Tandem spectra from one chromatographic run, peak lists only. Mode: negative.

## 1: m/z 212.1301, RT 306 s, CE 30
148.112	100
146.096	50
92.049	31
141.000	31
136.042	25
156.011	23
134.027	6

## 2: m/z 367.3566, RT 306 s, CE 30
367.357	100
367.222	1

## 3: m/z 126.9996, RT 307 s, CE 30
119.807	100
111.092	96
107.685	93

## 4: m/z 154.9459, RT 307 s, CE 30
154.946	100
72.422	4
136.169	4
146.831	3

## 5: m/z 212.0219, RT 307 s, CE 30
148.112	100
146.096	51
141.000	37
92.049	33
136.042	26
156.011	23
212.024	10
134.027	6

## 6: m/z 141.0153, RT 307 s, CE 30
97.972	100
128.854	90
122.188	86

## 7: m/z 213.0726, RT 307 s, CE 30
149.115	100
147.099	54
142.003	22
93.052	20
92.049	15
157.015	15
141.000	12
136.042	11
156.010	10
137.045	9
148.112	8

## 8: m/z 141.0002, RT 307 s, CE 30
125.377	100
80.641	91

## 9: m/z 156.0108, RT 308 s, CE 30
156.011	100
92.049	45
79.979	4

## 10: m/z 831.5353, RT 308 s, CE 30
269.248	100
749.533	43
152.995	7

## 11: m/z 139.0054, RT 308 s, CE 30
96.959	100
139.006	36
136.882	4
73.240	4
72.759	4

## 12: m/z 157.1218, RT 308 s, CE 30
157.122	100
113.925	42
93.052	11
98.937	11
113.095	4
139.075	3
92.049	3
76.918	3
96.975	3

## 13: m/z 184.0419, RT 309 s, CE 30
184.042	100
166.031	11
76.969	5
94.979	2

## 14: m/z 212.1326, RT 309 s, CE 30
148.112	100
146.096	50
141.000	36
92.049	35
136.042	27
156.011	24

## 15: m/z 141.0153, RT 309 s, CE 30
71.872	100
128.744	87

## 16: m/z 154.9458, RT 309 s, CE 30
154.946	100
72.991	1
84.049	1
135.117	1

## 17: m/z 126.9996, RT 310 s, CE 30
126.903	100

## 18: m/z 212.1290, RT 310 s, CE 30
148.112	100
146.096	48
92.049	33
141.000	32
136.042	23
156.011	20
134.027	7

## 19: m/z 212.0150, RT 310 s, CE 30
148.112	100
146.096	43
141.000	36
92.049	31
156.011	25
136.042	24
134.026	5

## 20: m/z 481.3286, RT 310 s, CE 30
391.230	100
111.250	80
82.130	79
70.667	77
115.514	76
208.555	74
72.333	71

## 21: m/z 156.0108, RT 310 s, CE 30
156.011	100
92.049	48
79.979	3
78.972	3

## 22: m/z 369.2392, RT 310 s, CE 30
234.934	100
341.274	82
314.777	79
92.881	71

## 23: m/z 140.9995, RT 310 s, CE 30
72.068	100
99.419	89
133.458	87
74.933	86
108.263	83
81.391	80
75.664	78

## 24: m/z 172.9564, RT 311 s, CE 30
154.946	100
172.956	21

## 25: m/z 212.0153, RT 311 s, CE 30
148.112	100
146.096	51
92.049	33
141.000	30
156.011	22
136.042	21
134.027	6

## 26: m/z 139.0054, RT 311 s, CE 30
96.959	100
139.005	26
83.030	4

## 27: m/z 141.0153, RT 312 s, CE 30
70.673	100
107.297	96

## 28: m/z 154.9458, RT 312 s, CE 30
154.946	100
72.991	2
132.717	1
82.952	1

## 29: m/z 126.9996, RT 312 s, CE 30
107.391	100
101.641	75

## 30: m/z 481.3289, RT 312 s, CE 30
391.234	100
203.996	75
454.774	69
161.811	67
459.256	65

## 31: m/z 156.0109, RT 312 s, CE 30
156.011	100
92.049	49
79.980	3
78.972	2

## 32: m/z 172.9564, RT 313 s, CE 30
154.946	100
172.956	21

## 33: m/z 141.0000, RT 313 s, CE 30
123.895	100
71.391	88

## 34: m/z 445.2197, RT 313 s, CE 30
331.267	100
313.257	35
415.311	26
295.244	21
325.168	20
254.870	17
81.088	15
75.036	15

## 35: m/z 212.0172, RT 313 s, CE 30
148.112	100
146.096	45
92.049	31
141.000	31
136.042	22
156.011	19
134.027	6

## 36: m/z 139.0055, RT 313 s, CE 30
96.959	100
139.005	30
114.011	3
122.464	3

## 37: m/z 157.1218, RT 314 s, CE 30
157.122	100
113.924	69
98.938	19
93.052	14
75.007	6

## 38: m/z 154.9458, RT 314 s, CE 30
154.946	100
72.991	3
96.934	1

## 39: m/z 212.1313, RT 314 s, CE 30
148.112	100
146.096	43
141.000	33
92.049	29
136.042	28
156.011	21
134.027	6

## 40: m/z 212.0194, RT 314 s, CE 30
148.112	100
146.096	44
92.049	31
141.000	30
136.042	24
156.011	21
134.027	7

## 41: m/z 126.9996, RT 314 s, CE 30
80.524	100
80.519	89
82.559	89

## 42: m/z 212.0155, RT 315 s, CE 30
148.112	100
146.096	47
141.000	35
92.049	31
156.011	23
136.042	22
134.026	5

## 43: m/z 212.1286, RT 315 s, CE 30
148.112	100
146.096	48
141.000	34
92.049	31
136.042	25
156.011	23
134.026	6

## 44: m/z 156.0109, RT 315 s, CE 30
156.011	100
92.049	49
78.972	3
79.980	2

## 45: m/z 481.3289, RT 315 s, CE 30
358.529	100
395.009	96
140.400	95
196.486	89
135.341	84
219.383	84

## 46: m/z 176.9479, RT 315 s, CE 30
156.941	100
176.948	16
158.937	9
94.979	5

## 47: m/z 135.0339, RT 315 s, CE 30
113.467	100

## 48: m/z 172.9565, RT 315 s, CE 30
154.946	100
172.956	20

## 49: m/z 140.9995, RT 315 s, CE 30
88.116	100
95.998	98
77.076	98
103.995	97
97.127	94
78.014	93
89.978	93
87.878	92
141.000	92
132.040	90
84.059	84
125.980	83

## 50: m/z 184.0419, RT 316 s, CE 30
184.042	100
166.032	10
76.968	7
182.026	3
94.979	3
75.961	2

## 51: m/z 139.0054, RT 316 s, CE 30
96.958	100
139.005	29
131.887	4
86.208	4
95.579	3

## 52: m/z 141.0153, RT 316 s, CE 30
118.187	100
78.665	92

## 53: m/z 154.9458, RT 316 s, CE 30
154.946	100
72.991	1
118.921	1
92.028	1
150.807	1

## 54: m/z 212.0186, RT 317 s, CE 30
148.112	100
146.096	48
141.000	33
92.049	31
156.011	23
136.042	21
134.026	6

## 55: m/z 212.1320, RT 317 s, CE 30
148.112	100
146.096	45
141.000	37
92.049	29
136.042	25
156.011	24
134.026	5

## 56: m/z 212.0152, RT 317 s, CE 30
148.112	100
146.096	47
92.049	30
141.000	29
136.042	21
156.011	19
134.027	5

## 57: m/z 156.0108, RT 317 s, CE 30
156.011	100
92.049	46
79.980	3
78.972	2

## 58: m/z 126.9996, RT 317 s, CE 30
123.101	100
99.694	90
83.785	82

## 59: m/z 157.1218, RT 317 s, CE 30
157.122	100
113.925	65
98.937	16
93.052	13
75.007	4
113.095	4
114.933	3

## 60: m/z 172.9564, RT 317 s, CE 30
154.946	100
172.956	20

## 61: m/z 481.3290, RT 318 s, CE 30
234.887	100
304.212	85
391.227	83
183.880	79
199.845	78
297.773	72
414.258	72

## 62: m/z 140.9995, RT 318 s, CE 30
96.300	100
125.016	96
79.774	94

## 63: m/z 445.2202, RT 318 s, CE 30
331.265	100
313.254	78
173.935	16

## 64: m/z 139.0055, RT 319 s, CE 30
96.959	100
139.005	25
89.969	4

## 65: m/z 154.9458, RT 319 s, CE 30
154.946	100
72.991	4

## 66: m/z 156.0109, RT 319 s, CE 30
156.011	100
92.049	44
79.980	3
78.972	3

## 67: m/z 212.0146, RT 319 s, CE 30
148.112	100
146.096	50
141.000	33
92.049	31
156.011	23
136.042	22
134.026	6

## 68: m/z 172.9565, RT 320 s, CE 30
154.946	100
172.956	21

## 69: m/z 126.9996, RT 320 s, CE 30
82.338	100
90.018	98
87.076	91

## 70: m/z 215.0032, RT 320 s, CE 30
154.946	100
149.115	36
172.957	17
147.099	16
196.994	14
138.038	5
143.998	4
93.052	3
142.996	3

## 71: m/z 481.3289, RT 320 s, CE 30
391.232	100
296.315	53
331.958	53
439.382	51

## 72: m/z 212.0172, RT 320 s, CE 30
148.112	100
146.096	49
141.000	33
92.049	29
136.042	22
156.011	21
134.027	5

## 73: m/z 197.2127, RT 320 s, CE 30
154.946	100
73.366	21
87.395	21
84.750	21
127.295	21
94.424	20

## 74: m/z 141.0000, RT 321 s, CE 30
79.109	100
106.663	96
134.321	95
94.956	91

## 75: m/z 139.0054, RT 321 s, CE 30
96.958	100
139.006	26
135.281	4

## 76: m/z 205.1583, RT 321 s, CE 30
205.158	100
201.333	2
163.406	2
101.439	2
85.558	1
85.783	1
83.664	1

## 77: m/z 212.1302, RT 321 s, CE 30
148.112	100
146.096	50
92.049	36
141.000	34
156.011	24
136.042	23
134.026	7
212.134	6

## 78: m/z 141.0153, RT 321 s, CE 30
113.805	100
84.854	92
116.964	88

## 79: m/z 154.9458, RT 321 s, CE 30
154.946	100
72.991	4

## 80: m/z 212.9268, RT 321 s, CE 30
149.115	100
147.099	52
142.004	22
93.052	19
141.000	17
136.042	16
92.049	15
157.014	14
156.011	9
137.045	8
148.112	8

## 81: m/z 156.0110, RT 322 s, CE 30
156.011	100
92.049	45
79.979	2
78.972	1

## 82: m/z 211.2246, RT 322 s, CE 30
148.112	100
146.096	47
141.000	34
92.049	30
136.042	26
156.011	21
174.952	14
134.027	7
154.945	3

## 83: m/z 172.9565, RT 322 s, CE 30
154.946	100
172.956	20

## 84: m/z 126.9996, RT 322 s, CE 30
82.655	100
101.943	91

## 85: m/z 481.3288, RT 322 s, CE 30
434.033	100
214.316	91
370.173	85
124.998	83
96.762	80
121.419	74

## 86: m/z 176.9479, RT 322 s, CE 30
156.942	100
176.948	17
158.938	10
94.979	9

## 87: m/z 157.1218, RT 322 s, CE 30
157.122	100
113.925	51
98.937	14
93.052	12
75.007	6
89.022	4
96.975	3
115.009	3
91.070	3
83.977	3

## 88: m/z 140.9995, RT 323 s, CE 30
125.049	100
97.956	91

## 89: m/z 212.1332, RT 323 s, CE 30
148.112	100
146.096	47
92.049	34
141.000	32
136.042	26
156.011	26
212.135	8
134.026	5

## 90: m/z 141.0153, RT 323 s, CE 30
82.548	100
92.442	89
118.458	88
94.372	87

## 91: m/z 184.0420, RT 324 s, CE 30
184.042	100
166.031	8
76.968	3
94.979	2
115.079	1

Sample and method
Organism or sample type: Homo sapiens
MS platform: Thermo Q Exactive Plus Orbitrap
Study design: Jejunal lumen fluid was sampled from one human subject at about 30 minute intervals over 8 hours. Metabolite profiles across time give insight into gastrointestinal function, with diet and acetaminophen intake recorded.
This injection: material: jejunum lumen supernatant; method: CSH, negative mode; time: time point 5; factor: Time point 5
Dataset: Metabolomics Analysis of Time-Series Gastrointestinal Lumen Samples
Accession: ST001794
